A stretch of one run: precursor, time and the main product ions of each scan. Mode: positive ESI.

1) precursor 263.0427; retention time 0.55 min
mass/charge | relative abundance
---: | ---:
246.1316 | 10000
122.0710 | 8867
200.1277 | 2305
228.1234 | 1810
144.0475 | 1543
218.1346 | 1152
189.0107 | 1111
249.0398 | 1029
144.1347 | 803
207.0187 | 803

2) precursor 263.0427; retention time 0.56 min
mass/charge | relative abundance
---: | ---:
246.1337 | 10000
122.0700 | 6016
228.1241 | 2842
200.1275 | 2177
261.1342 | 1403
182.1170 | 1328
189.0059 | 1199
144.0468 | 1181
247.1362 | 849
218.1313 | 812

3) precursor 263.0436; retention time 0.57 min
mass/charge | relative abundance
---: | ---:
246.1350 | 10000
122.0687 | 6235
144.0475 | 4258
200.1277 | 3186
228.1203 | 2966
86.0965 | 2252
207.0172 | 1208
157.1056 | 1099
182.1279 | 1044
174.0601 | 1016

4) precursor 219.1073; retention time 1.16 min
mass/charge | relative abundance
---: | ---:
219.1085 | 10000
217.1066 | 7952
214.0092 | 7495
152.9888 | 7272
143.9917 | 6136
200.0969 | 5908
159.0629 | 5680
176.9330 | 5680
149.0010 | 5224
197.0045 | 5000

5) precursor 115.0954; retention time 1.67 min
mass/charge | relative abundance
---: | ---:
115.0947 | 10000
96.0810 | 7196
91.9456 | 1952

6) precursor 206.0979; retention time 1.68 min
mass/charge | relative abundance
---: | ---:
188.0698 | 10000
146.0587 | 2803
189.0719 | 1382
144.0808 | 934
143.0706 | 895
159.0876 | 789
118.0670 | 645
148.0649 | 605
160.0959 | 421
130.0612 | 381

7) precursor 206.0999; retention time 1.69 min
mass/charge | relative abundance
---: | ---:
188.0701 | 10000
146.0596 | 3311
118.0653 | 2881
159.0906 | 1304
144.0787 | 1043
132.0821 | 613
189.0723 | 600
146.0869 | 561
170.0612 | 482
142.0606 | 404

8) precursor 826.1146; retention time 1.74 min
mass/charge | relative abundance
---: | ---:
622.0242 | 10000
205.0969 | 5796
206.1039 | 2678
188.0738 | 2373
623.0501 | 2339
164.9985 | 1694
614.0601 | 1051
671.0386 | 983
773.2158 | 949
144.0755 | 916

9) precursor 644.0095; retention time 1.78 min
mass/charge | relative abundance
---: | ---:
644.0119 | 10000
641.0123 | 1247
494.4690 | 952
413.0618 | 907
552.9774 | 907
454.5236 | 681
233.8168 | 635
452.0485 | 612
528.1808 | 612
602.0295 | 590

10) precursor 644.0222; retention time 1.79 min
mass/charge | relative abundance
---: | ---:
641.0048 | 10000
573.0443 | 4560
603.0180 | 4411
540.0093 | 4117
312.9292 | 3823
377.9937 | 3677
205.9021 | 3383
483.0197 | 3383
622.0370 | 3383
137.0435 | 3234

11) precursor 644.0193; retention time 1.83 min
mass/charge | relative abundance
---: | ---:
402.2021 | 10000
238.0394 | 8534
253.0731 | 7801
466.9644 | 7801
354.9250 | 6826
610.0630 | 6826
206.9671 | 6585
453.1707 | 6339
603.9747 | 6339
622.0187 | 6339

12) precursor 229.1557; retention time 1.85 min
mass/charge | relative abundance
---: | ---:
116.0699 | 10000
86.0947 | 3425
186.9533 | 1265
204.9667 | 1241
200.0194 | 1172
146.9592 | 1149
175.0307 | 851
207.9684 | 851
163.9370 | 828
117.0714 | 735

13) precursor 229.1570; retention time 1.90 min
mass/charge | relative abundance
---: | ---:
116.0691 | 10000
229.1550 | 6230
86.0943 | 3494
212.0894 | 1172
148.0441 | 942
186.9578 | 804
112.0391 | 667
204.9391 | 621
155.0541 | 598
144.9205 | 460

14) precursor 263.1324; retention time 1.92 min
mass/charge | relative abundance
---: | ---:
261.1300 | 10000
144.0457 | 1208
219.1142 | 1023
232.9921 | 997
122.0692 | 893
198.9649 | 893
224.0696 | 840
159.9119 | 814
137.9063 | 709
168.0758 | 630

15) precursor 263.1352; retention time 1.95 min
mass/charge | relative abundance
---: | ---:
261.1303 | 10000
263.1356 | 3831
261.0659 | 739
195.0405 | 394
229.0059 | 345
244.1113 | 320
102.9674 | 296
238.8891 | 259
239.0224 | 246
255.9640 | 246

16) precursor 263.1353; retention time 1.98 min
mass/charge | relative abundance
---: | ---:
261.1284 | 10000
263.1372 | 3100
245.0597 | 512
239.0975 | 485
247.0601 | 485
172.0743 | 458
175.0970 | 458
120.0832 | 445
180.0985 | 431
239.0389 | 404

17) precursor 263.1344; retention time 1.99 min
mass/charge | relative abundance
---: | ---:
261.1306 | 10000
263.1343 | 4529
144.0493 | 1138
245.1013 | 699
148.9344 | 659
234.0676 | 579
209.9825 | 539
245.1567 | 539
233.0274 | 519
214.0875 | 499

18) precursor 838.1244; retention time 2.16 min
mass/charge | relative abundance
---: | ---:
622.0251 | 10000
217.0981 | 3501
623.0253 | 1818
835.2031 | 1650
623.0521 | 1616
331.9557 | 1482
375.9409 | 1482
539.9969 | 1482
558.0135 | 1346
577.1415 | 1279

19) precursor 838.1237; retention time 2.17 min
mass/charge | relative abundance
---: | ---:
622.0266 | 10000
623.0265 | 2251
415.9709 | 1185
144.0807 | 1019
325.0277 | 1019
597.2359 | 1019
516.1547 | 948
628.1979 | 900
451.1313 | 877
217.0661 | 829

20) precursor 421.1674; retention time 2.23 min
mass/charge | relative abundance
---: | ---:
421.1698 | 10000
270.9248 | 1433
269.0994 | 1133
403.1572 | 1133
210.0738 | 1067
214.1140 | 967
321.1735 | 933
241.1490 | 900
307.0436 | 900
419.2319 | 900

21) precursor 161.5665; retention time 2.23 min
mass/charge | relative abundance
---: | ---:
148.0569 | 10000
139.0529 | 8516
126.0439 | 5742
135.0467 | 4904
113.0378 | 2258
122.0412 | 2065
153.0565 | 2065
126.9658 | 1678
100.9891 | 1548
124.9946 | 1484

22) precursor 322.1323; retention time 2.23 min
mass/charge | relative abundance
---: | ---:
320.1400 | 10000
322.1371 | 1458
262.1364 | 618
319.1354 | 453
263.1161 | 420
211.1678 | 313
213.0863 | 288
304.1573 | 288
179.1177 | 280
300.0950 | 280

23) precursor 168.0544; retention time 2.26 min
mass/charge | relative abundance
---: | ---:
168.0538 | 10000
126.0426 | 1621
84.9587 | 1331
125.9851 | 887
83.9324 | 836
113.0351 | 648
148.0583 | 546
145.0157 | 478
103.9523 | 427
126.9654 | 427

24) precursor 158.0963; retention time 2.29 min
mass/charge | relative abundance
---: | ---:
158.0942 | 10000
143.0723 | 5205
124.9990 | 1903
114.9719 | 964
106.9921 | 819
134.0317 | 819
149.0586 | 723
88.0205 | 699
134.0603 | 651
133.9711 | 626

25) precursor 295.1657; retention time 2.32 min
mass/charge | relative abundance
---: | ---:
295.1618 | 10000
195.1122 | 2177
270.0992 | 1027
136.0747 | 1002
247.0754 | 978
251.1399 | 831
228.1382 | 807
272.0416 | 709
246.0598 | 685
272.9191 | 685

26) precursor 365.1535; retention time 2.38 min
mass/charge | relative abundance
---: | ---:
363.1622 | 10000
365.1562 | 3909
231.0807 | 405
252.1555 | 312
247.0568 | 266
275.1147 | 266
267.0151 | 252
356.1302 | 239
93.9154 | 226
155.0745 | 226

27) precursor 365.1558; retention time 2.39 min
mass/charge | relative abundance
---: | ---:
363.1603 | 10000
365.1578 | 8198
305.1552 | 721
277.0941 | 311
306.3783 | 226
360.7393 | 184
134.0909 | 179
147.9891 | 174
322.1679 | 174
245.1225 | 170

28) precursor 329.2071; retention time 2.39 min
mass/charge | relative abundance
---: | ---:
133.0850 | 10000
89.0586 | 8184
327.2001 | 7427
177.1108 | 3403
283.1759 | 861
134.0876 | 733
221.1386 | 629
178.1150 | 408
239.1474 | 403
87.0429 | 384

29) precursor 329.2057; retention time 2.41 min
mass/charge | relative abundance
---: | ---:
133.0851 | 10000
327.2014 | 8135
89.0582 | 7310
177.1104 | 4158
283.1714 | 983
134.0886 | 919
221.1350 | 870
107.0689 | 683
178.1139 | 545
329.2048 | 480

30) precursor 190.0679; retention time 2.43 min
mass/charge | relative abundance
---: | ---:
190.0687 | 10000
161.0636 | 5474
139.0279 | 1433
161.9094 | 1140
130.9975 | 945
182.0805 | 912
163.0228 | 880
80.9437 | 717
139.0529 | 684
127.0950 | 651

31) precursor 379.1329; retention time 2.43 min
mass/charge | relative abundance
---: | ---:
377.1418 | 10000
379.1319 | 8022
319.1353 | 3450
377.1812 | 1248
277.0930 | 581
189.0198 | 494
356.0893 | 482
100.9933 | 470
345.0776 | 445
170.0834 | 420

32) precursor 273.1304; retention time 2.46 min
mass/charge | relative abundance
---: | ---:
273.1333 | 10000
251.0943 | 1173
241.0657 | 1115
255.9900 | 939
145.0141 | 821
250.0714 | 821
107.0468 | 792
228.1657 | 762
142.0830 | 704
185.9726 | 704

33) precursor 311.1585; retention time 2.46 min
mass/charge | relative abundance
---: | ---:
311.1610 | 10000
193.0985 | 1282
152.0666 | 1142
209.2224 | 1086
294.1061 | 891
182.0496 | 807
267.1403 | 807
148.0462 | 780
204.1144 | 780
236.1121 | 780

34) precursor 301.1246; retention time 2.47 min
mass/charge | relative abundance
---: | ---:
301.1213 | 10000
188.0956 | 853
121.0640 | 710
256.0721 | 675
85.0283 | 604
111.0790 | 533
135.0835 | 497
143.1142 | 497
197.1268 | 479
207.0711 | 462

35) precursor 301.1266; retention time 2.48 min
mass/charge | relative abundance
---: | ---:
301.1268 | 10000
185.1285 | 873
134.0387 | 431
140.1015 | 431
248.0735 | 431
121.0988 | 407
143.1191 | 396
179.0607 | 384
250.9467 | 373
197.0772 | 361

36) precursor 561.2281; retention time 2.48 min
mass/charge | relative abundance
---: | ---:
561.2246 | 10000
481.2587 | 3264
482.2723 | 2000
428.2359 | 1353
257.9760 | 1323
481.2978 | 1088
188.0743 | 1030
467.0414 | 1030
180.0761 | 1000
303.0750 | 941

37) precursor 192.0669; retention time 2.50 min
mass/charge | relative abundance
---: | ---:
146.0600 | 10000
192.0646 | 3784
174.0546 | 2686
175.0495 | 784
148.9902 | 686
163.9452 | 569
133.0574 | 490
132.0412 | 373
156.9577 | 373
173.1070 | 373

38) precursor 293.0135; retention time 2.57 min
mass/charge | relative abundance
---: | ---:
293.0147 | 10000
123.1189 | 1079
291.1737 | 1041
163.0411 | 925
213.0694 | 867
182.1173 | 848
261.9542 | 809
175.0298 | 751
237.1436 | 693
248.0874 | 693

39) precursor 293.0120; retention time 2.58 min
mass/charge | relative abundance
---: | ---:
293.0145 | 10000
193.1373 | 2489
252.9116 | 1048
291.1675 | 939
272.0342 | 851
145.0520 | 829
128.1037 | 764
120.0830 | 721
272.1681 | 699
280.9492 | 699

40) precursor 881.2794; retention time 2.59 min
mass/charge | relative abundance
---: | ---:
611.2446 | 10000
612.2549 | 1698
647.1290 | 1142
368.9898 | 1111
612.2104 | 1080
644.4097 | 1049
748.6537 | 1049
135.1145 | 895
357.9984 | 895
561.1790 | 895

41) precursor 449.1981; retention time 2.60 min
mass/charge | relative abundance
---: | ---:
449.1987 | 10000
203.1044 | 1154
271.0367 | 1041
177.0509 | 928
427.0214 | 837
447.2346 | 792
166.0701 | 769
397.1742 | 769
299.6985 | 724
368.0261 | 679

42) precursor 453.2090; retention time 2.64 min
mass/charge | relative abundance
---: | ---:
453.2110 | 10000
451.2162 | 8550
407.1875 | 375
383.0726 | 216
171.1103 | 187
256.0243 | 187
323.0238 | 187
427.7989 | 187
280.0544 | 182
122.0944 | 170

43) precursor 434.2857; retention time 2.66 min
mass/charge | relative abundance
---: | ---:
415.2534 | 10000
133.0849 | 4219
89.0588 | 3540
432.2806 | 2795
416.2552 | 2008
177.1116 | 1824
221.1372 | 624
417.2564 | 518
327.1998 | 373
134.0889 | 365

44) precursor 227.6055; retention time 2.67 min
mass/charge | relative abundance
---: | ---:
205.0913 | 10000
207.0558 | 8055
183.0783 | 6426
161.0641 | 4706
189.0452 | 3983
163.0265 | 2488
180.1010 | 2398
174.0684 | 1900
166.0898 | 1810
152.0596 | 1765

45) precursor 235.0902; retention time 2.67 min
mass/charge | relative abundance
---: | ---:
161.0652 | 10000
183.0775 | 10000
235.0926 | 9653
155.0485 | 5351
213.0747 | 5000
205.0878 | 4653
139.0477 | 4535
211.9346 | 4302
148.0565 | 4186
225.0763 | 4069

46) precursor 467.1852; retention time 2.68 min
mass/charge | relative abundance
---: | ---:
465.1939 | 10000
467.1899 | 5708
407.1916 | 1006
408.1938 | 874
277.0999 | 702
259.0914 | 543
84.0831 | 530
189.0416 | 517
357.0620 | 464
258.0858 | 450

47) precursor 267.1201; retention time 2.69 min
mass/charge | relative abundance
---: | ---:
267.1211 | 10000
176.1472 | 1195
165.1078 | 961
181.0639 | 883
163.0271 | 805
253.0746 | 805
205.1244 | 779
128.9845 | 728
136.0453 | 728
95.0535 | 675

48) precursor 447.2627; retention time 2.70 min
mass/charge | relative abundance
---: | ---:
429.2340 | 10000
103.0372 | 4216
430.2375 | 2808
133.0839 | 1578
131.0682 | 1506
323.1703 | 1180
393.2148 | 1169
147.0609 | 1085
235.1147 | 952
89.0616 | 928

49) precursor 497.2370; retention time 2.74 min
mass/charge | relative abundance
---: | ---:
497.2333 | 10000
495.2399 | 8296
215.8293 | 414
265.1089 | 316
346.1272 | 292
183.0691 | 284
407.0355 | 276
111.0422 | 268
179.8298 | 268
330.6970 | 260

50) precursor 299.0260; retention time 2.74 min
mass/charge | relative abundance
---: | ---:
184.0053 | 10000
299.0233 | 6572
148.0502 | 3081
116.0261 | 2390
120.0472 | 1226
199.0860 | 1226
219.0502 | 1069
281.0644 | 1038
185.0162 | 1006
173.0778 | 975

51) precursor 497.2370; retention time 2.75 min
mass/charge | relative abundance
---: | ---:
497.2354 | 10000
495.2413 | 6030
437.2226 | 288
494.2637 | 208
139.0106 | 180
495.1367 | 172
494.3149 | 160
293.0958 | 144
289.1100 | 132
350.1801 | 128

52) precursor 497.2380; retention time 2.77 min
mass/charge | relative abundance
---: | ---:
495.2408 | 10000
497.2359 | 2448
437.2369 | 1288
438.2405 | 178

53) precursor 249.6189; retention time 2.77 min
mass/charge | relative abundance
---: | ---:
227.1024 | 10000
189.0429 | 6369
233.0700 | 6160
205.0853 | 5896
183.0779 | 4897
207.0514 | 4582
163.0248 | 4002
239.7642 | 3106
161.0639 | 2843
225.0637 | 2739

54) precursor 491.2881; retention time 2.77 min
mass/charge | relative abundance
---: | ---:
473.2581 | 10000
103.0377 | 4834
133.0850 | 3889
437.2355 | 3367
474.2653 | 2072
89.0582 | 1886
177.1127 | 1750
491.2854 | 1560
147.0617 | 1042
221.1387 | 919

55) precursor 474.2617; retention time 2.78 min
mass/charge | relative abundance
---: | ---:
459.2797 | 10000
133.0848 | 5518
177.1109 | 4243
89.0581 | 4170
460.2863 | 1771
103.0379 | 1447
191.0913 | 787
415.2573 | 690
178.1119 | 596
221.1351 | 537

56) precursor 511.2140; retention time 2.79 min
mass/charge | relative abundance
---: | ---:
509.2213 | 10000
511.2133 | 9521
451.2170 | 1992
509.1679 | 1287
302.1139 | 892
453.2012 | 747
375.1969 | 726
267.1022 | 685
310.3196 | 685
239.1024 | 664

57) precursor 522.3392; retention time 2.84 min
mass/charge | relative abundance
---: | ---:
503.3058 | 10000
520.3325 | 8848
133.0850 | 4551
89.0585 | 4060
177.1111 | 2207
504.3104 | 2192
221.1384 | 804
505.3119 | 526
265.1626 | 390
415.2551 | 355

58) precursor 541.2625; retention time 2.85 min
mass/charge | relative abundance
---: | ---:
541.2636 | 10000
539.2675 | 7524
539.1979 | 314
539.1509 | 296
495.2504 | 159
356.8916 | 148
271.0385 | 144
155.0300 | 137
257.1981 | 137
257.0785 | 129

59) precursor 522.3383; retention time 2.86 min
mass/charge | relative abundance
---: | ---:
503.3060 | 10000
520.3328 | 9678
133.0852 | 4473
89.0586 | 4429
177.1117 | 2534
504.3089 | 2195
221.1371 | 563
522.3375 | 525
265.1654 | 452
505.3097 | 401

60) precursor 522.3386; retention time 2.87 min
mass/charge | relative abundance
---: | ---:
503.3056 | 10000
520.3333 | 7681
89.0587 | 3660
133.0849 | 3582
504.3101 | 2252
177.1121 | 1279
221.1414 | 901
505.3174 | 500
134.0901 | 393
522.3429 | 375

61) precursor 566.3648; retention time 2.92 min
mass/charge | relative abundance
---: | ---:
564.3583 | 10000
547.3325 | 7080
133.0850 | 4363
89.0587 | 3228
548.3353 | 1576
177.1117 | 1464
221.1388 | 705
566.3631 | 644
549.3364 | 395
503.3091 | 277

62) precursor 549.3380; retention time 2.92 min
mass/charge | relative abundance
---: | ---:
547.3325 | 10000
133.0850 | 9502
89.0586 | 7534
177.1122 | 5479
221.1379 | 1736
265.1646 | 898
134.0885 | 655
309.1878 | 594
87.0428 | 573
549.3366 | 572

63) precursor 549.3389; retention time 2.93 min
mass/charge | relative abundance
---: | ---:
133.0850 | 10000
547.3317 | 9897
89.0586 | 8521
177.1121 | 6577
221.1381 | 2097
265.1650 | 1315
134.0891 | 877
87.0430 | 750
503.3060 | 748
549.3380 | 726

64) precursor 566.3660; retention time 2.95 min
mass/charge | relative abundance
---: | ---:
564.3598 | 10000
547.3323 | 6455
133.0850 | 3591
89.0589 | 2959
548.3375 | 1860
177.1105 | 1521
566.3648 | 674
549.3382 | 612
221.1357 | 511
265.1623 | 450

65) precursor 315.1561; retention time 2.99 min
mass/charge | relative abundance
---: | ---:
315.1570 | 10000
293.1419 | 2040
207.0551 | 942
233.0697 | 936
277.0961 | 930
218.0995 | 768
161.0640 | 726
251.0789 | 696
181.0390 | 486
196.0936 | 480

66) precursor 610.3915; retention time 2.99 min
mass/charge | relative abundance
---: | ---:
608.3851 | 10000
591.3591 | 4978
89.0588 | 2520
133.0848 | 2482
592.3613 | 1416
177.1114 | 1172
610.3917 | 823
221.1383 | 336
593.3593 | 318
547.3299 | 221

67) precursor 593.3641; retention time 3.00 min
mass/charge | relative abundance
---: | ---:
591.3598 | 10000
133.0849 | 7861
89.0587 | 5894
177.1117 | 4753
221.1375 | 1473
265.1641 | 923
178.1155 | 609
593.3661 | 580
87.0425 | 533
134.0894 | 525

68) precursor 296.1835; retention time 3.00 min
mass/charge | relative abundance
---: | ---:
133.0847 | 10000
89.0582 | 6240
177.1133 | 4255
124.0804 | 2666
102.0688 | 1426
134.0891 | 1322
168.1054 | 1240
228.0636 | 1074
199.1198 | 971
155.1011 | 930

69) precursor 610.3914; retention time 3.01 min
mass/charge | relative abundance
---: | ---:
608.3854 | 10000
591.3571 | 4351
133.0851 | 3438
89.0585 | 2771
592.3614 | 1095
177.1115 | 765
610.3894 | 583
593.3654 | 360
221.1354 | 291
265.1624 | 226

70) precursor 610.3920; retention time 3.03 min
mass/charge | relative abundance
---: | ---:
608.3851 | 10000
591.3604 | 4456
89.0586 | 3792
133.0855 | 2976
177.1105 | 2026
592.3629 | 1065
610.3842 | 519
353.2240 | 385
131.0682 | 381
134.0900 | 274

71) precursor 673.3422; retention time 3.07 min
mass/charge | relative abundance
---: | ---:
673.3392 | 10000
671.3469 | 5215
671.0106 | 379
347.1543 | 307
423.0040 | 235
671.1984 | 235
247.0842 | 216
189.0498 | 209
270.1105 | 209
313.1283 | 209

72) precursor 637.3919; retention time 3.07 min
mass/charge | relative abundance
---: | ---:
635.3846 | 10000
133.0851 | 6611
89.0586 | 5874
177.1106 | 3665
221.1364 | 1220
87.0429 | 981
134.0876 | 636
175.0943 | 598
637.3909 | 464
131.0695 | 443

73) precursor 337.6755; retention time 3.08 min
mass/charge | relative abundance
---: | ---:
166.0907 | 10000
315.1537 | 5255
144.0758 | 3494
133.0846 | 2723
188.1002 | 2699
207.0538 | 2313
177.1121 | 1856
196.0846 | 1687
277.0960 | 1615
317.1545 | 1567

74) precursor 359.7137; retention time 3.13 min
mass/charge | relative abundance
---: | ---:
89.0581 | 10000
133.0862 | 7917
210.1166 | 6087
166.0899 | 5946
144.0764 | 4633
351.1989 | 4617
188.1024 | 4021
232.1304 | 2677
177.1105 | 2207
251.0797 | 2050

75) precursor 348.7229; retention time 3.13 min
mass/charge | relative abundance
---: | ---:
89.0590 | 10000
133.0848 | 9067
177.1129 | 7476
166.0898 | 2295
155.1004 | 2155
199.1254 | 2045
144.0749 | 1854
124.0817 | 1653
221.1403 | 1573
80.0528 | 1453

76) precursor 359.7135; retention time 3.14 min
mass/charge | relative abundance
---: | ---:
89.0585 | 10000
144.0757 | 4796
351.1995 | 4049
133.0850 | 3511
166.0896 | 3382
188.1015 | 3382
210.1156 | 3121
177.1112 | 2650
218.1007 | 1952
251.0808 | 1918

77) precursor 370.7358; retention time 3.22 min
mass/charge | relative abundance
---: | ---:
89.0593 | 10000
133.0845 | 10000
177.1115 | 7920
155.0982 | 2522
166.0887 | 2522
144.0767 | 2493
221.1385 | 2493
199.1257 | 2264
362.2260 | 1581
103.0372 | 1339

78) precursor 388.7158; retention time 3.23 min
mass/charge | relative abundance
---: | ---:
166.0900 | 10000
89.0573 | 7202
133.0839 | 6665
103.0401 | 4934
210.1225 | 4399
207.0533 | 3533
232.1277 | 2800
221.1327 | 2666
195.0883 | 2534
271.1650 | 2534

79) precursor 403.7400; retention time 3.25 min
mass/charge | relative abundance
---: | ---:
89.0584 | 10000
133.0847 | 7468
188.1025 | 5861
395.2259 | 4977
166.0893 | 4360
210.1153 | 3540
177.1111 | 2751
144.0751 | 1907
384.2345 | 1713
395.7288 | 1510

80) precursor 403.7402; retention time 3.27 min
mass/charge | relative abundance
---: | ---:
89.0585 | 10000
166.0894 | 7607
133.0859 | 5708
188.1012 | 3765
395.2280 | 3193
210.1163 | 3110
144.0738 | 2922
177.1140 | 2893
103.0362 | 2827
155.1001 | 1711

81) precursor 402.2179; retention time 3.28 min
mass/charge | relative abundance
---: | ---:
89.0584 | 10000
133.0849 | 7324
177.1130 | 5522
210.1167 | 3696
103.0368 | 3247
193.0459 | 2583
151.0682 | 2559
87.0426 | 2062
188.1032 | 1919
217.1048 | 1848

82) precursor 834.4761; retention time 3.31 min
mass/charge | relative abundance
---: | ---:
834.4798 | 10000
830.5234 | 682
155.0694 | 482
831.5311 | 467
89.0547 | 371
832.5202 | 348
425.1454 | 311
255.0452 | 282
437.6964 | 282
369.0002 | 274

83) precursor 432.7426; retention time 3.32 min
mass/charge | relative abundance
---: | ---:
89.0585 | 10000
103.0368 | 9272
133.0834 | 6943
166.0907 | 6890
87.0414 | 5024
195.0935 | 5024
147.0670 | 4871
131.0695 | 4353
291.1230 | 3833
424.7353 | 3315

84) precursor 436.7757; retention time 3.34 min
mass/charge | relative abundance
---: | ---:
133.0853 | 10000
89.0586 | 9922
177.1112 | 6484
435.2191 | 4868
221.1382 | 2896
188.1025 | 2771
166.0925 | 2181
199.1248 | 2146
144.0753 | 1949
155.0982 | 1564

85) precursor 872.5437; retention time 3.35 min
mass/charge | relative abundance
---: | ---:
872.5451 | 10000
133.0862 | 6177
89.0589 | 4561
855.5275 | 2759
177.1095 | 1677
155.0663 | 1411
857.5309 | 1066
856.5294 | 909
327.2057 | 815
266.1818 | 800

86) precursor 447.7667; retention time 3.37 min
mass/charge | relative abundance
---: | ---:
89.0593 | 10000
133.0850 | 7920
439.2535 | 4949
210.1178 | 4150
166.0887 | 3589
188.1037 | 2700
177.1124 | 2588
103.0373 | 2002
232.1283 | 1969
175.0967 | 1654

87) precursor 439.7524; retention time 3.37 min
mass/charge | relative abundance
---: | ---:
89.0582 | 10000
133.0856 | 9248
166.0885 | 6577
188.1030 | 4812
177.1118 | 3994
155.0985 | 2798
210.1149 | 2749
144.0747 | 2717
232.1274 | 2620
437.2443 | 1555

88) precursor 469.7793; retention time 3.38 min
mass/charge | relative abundance
---: | ---:
89.0591 | 10000
133.0847 | 8218
461.2675 | 5151
144.0775 | 4280
232.1292 | 3740
188.1039 | 3689
177.1115 | 3586
210.1163 | 3542
166.0908 | 3293
458.7881 | 2081

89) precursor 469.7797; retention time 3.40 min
mass/charge | relative abundance
---: | ---:
133.0850 | 10000
461.2697 | 7616
89.0587 | 6379
177.1117 | 5426
166.0894 | 5067
188.1024 | 4501
144.0772 | 3304
232.1304 | 3237
461.7723 | 2566
210.1172 | 2525

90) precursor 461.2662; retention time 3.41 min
mass/charge | relative abundance
---: | ---:
133.0845 | 10000
89.0587 | 8994
177.1116 | 4863
188.1020 | 3459
166.0897 | 3162
221.1374 | 2274
210.1146 | 1951
144.0766 | 1907
450.2725 | 1428
199.1252 | 1194

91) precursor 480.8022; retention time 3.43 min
mass/charge | relative abundance
---: | ---:
89.0585 | 10000
133.0855 | 7598
177.1119 | 5337
479.2458 | 4004
221.1388 | 2529
188.1017 | 2407
166.0894 | 2148
144.0765 | 2053
199.1275 | 1555
155.0996 | 1505

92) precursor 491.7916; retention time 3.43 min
mass/charge | relative abundance
---: | ---:
89.0583 | 10000
133.0849 | 9189
483.2809 | 9102
188.1022 | 6260
166.0904 | 4668
210.1161 | 3640
232.1294 | 3391
483.7817 | 3381
177.1103 | 3147
480.8006 | 2201

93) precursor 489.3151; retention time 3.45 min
mass/charge | relative abundance
---: | ---:
133.0850 | 10000
89.0584 | 8765
483.2785 | 6313
177.1118 | 4302
232.1292 | 3513
166.0886 | 3386
188.1008 | 3376
144.0779 | 2417
210.1149 | 2300
480.7982 | 2034

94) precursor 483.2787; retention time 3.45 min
mass/charge | relative abundance
---: | ---:
133.0846 | 10000
89.0580 | 9907
177.1119 | 7544
188.1016 | 5640
166.0896 | 5039
210.1165 | 3088
221.1379 | 2878
232.1279 | 2010
144.0748 | 1691
199.1283 | 1534

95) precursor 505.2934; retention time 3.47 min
mass/charge | relative abundance
---: | ---:
133.0850 | 10000
89.0586 | 9175
177.1117 | 6440
188.1029 | 4487
166.0897 | 3564
210.1161 | 3093
144.0768 | 3054
221.1367 | 2206
254.1432 | 1425
232.1295 | 1272

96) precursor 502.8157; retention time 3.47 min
mass/charge | relative abundance
---: | ---:
133.0848 | 10000
89.0588 | 9238
177.1116 | 5439
501.2570 | 5430
188.1044 | 3535
144.0766 | 3247
221.1382 | 3013
166.0912 | 2976
243.1526 | 1941
210.1178 | 1605

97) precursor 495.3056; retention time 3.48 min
mass/charge | relative abundance
---: | ---:
133.0851 | 10000
89.0583 | 8760
177.1122 | 7788
155.0985 | 3169
221.1380 | 2537
102.0663 | 2094
199.1247 | 2018
124.0802 | 1710
134.0883 | 1180
146.0937 | 1111

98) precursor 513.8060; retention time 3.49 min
mass/charge | relative abundance
---: | ---:
133.0855 | 10000
89.0584 | 9814
505.7990 | 6440
177.1133 | 6255
505.2912 | 5449
232.1303 | 4170
254.1444 | 2834
221.1412 | 2686
166.0876 | 2559
188.1014 | 2419

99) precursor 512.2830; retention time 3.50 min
mass/charge | relative abundance
---: | ---:
133.0849 | 10000
177.1117 | 7871
89.0585 | 7192
103.0394 | 3574
155.0996 | 3257
221.1381 | 2881
232.1282 | 2881
166.0897 | 2432
265.1644 | 2113
102.0670 | 1708

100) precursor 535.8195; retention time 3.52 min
mass/charge | relative abundance
---: | ---:
133.0855 | 10000
89.0586 | 9492
527.3065 | 9336
177.1139 | 6812
166.0899 | 4341
193.0511 | 4070
527.8096 | 4060
210.1142 | 3447
254.1411 | 3032
188.1035 | 2908

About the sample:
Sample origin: Homo sapiens
Instrument: maXis
Study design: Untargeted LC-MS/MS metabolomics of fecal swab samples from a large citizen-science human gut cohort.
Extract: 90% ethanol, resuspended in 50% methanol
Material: feces
Clinical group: healthy
Dataset: AmericanGut3K dataset
MassIVE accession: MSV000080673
